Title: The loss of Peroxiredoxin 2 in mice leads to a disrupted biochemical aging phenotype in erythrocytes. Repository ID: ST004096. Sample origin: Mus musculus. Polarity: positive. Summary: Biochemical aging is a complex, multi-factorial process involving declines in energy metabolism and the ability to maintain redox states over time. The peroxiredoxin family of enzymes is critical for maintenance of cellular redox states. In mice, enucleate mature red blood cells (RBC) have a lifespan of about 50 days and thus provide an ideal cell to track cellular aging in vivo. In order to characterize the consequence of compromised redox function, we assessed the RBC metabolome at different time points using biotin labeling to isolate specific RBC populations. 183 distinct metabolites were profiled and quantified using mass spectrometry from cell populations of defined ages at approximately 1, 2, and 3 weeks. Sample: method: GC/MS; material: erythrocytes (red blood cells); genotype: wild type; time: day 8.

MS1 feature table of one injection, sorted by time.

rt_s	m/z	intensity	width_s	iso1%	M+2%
501	209.1	7.5e4	2	-	-
501	96.1	6.9e4	4	-	-
502	206.6	1.5e5	2	-	-
502	145.8	6.6e4	1	-	-
503	281.2	9.4e4	1	-	-
503	75.2	1.4e5	1	-	-
503	74.0	9.3e4	3	-	-
503	209.4	6.4e4	1	-	-
503	115.9	6.1e4	1	-	-
503	143.1	1.8e5	1	-	-
503	208.2	1.6e5	2	-	-
503	74.4	1.2e5	3	-	-
503	292.2	9.7e4	1	-	-
503	314.2	8.8e4	1	-	-
503	114.1	8.4e4	2	-	-
503	146.1	7.4e4	1	-	-
503	149.2	6.5e4	2	-	-
504	72.3	1.3e5	3	-	-
504	147.9	6.8e4	2	-	-
504	100.1	6.7e4	1	-	-
504	133.2	6.4e4	3	-	-
505	206.3	1.3e5	4	-	-
506	146.5	1.3e5	2	-	-
508	148.1	1.1e5	5	-	-
508	68.8	7.0e4	1	-	-
508	95.7	6.1e4	2	-	-
508	191.2	7.4e4	4	-	-
509	260.2	2.3e5	1	-	-
509	146.5	1.6e5	1	-	-
509	261.2	1.0e5	1	14	-
510	209.1	9.3e4	4	-	-
511	96.1	1.2e5	1	-	-
511	149.2	6.1e4	1	-	-
512	299.2	9.4e4	2	-	-
512	115.0	6.2e4	2	-	-
512	75.0	1.6e5	9	-	-
513	72.0	7.7e4	2	-	-
513	133.1	8.3e4	6	-	-
515	75.9	7.4e4	3	-	-
515	72.3	9.6e4	3	-	-
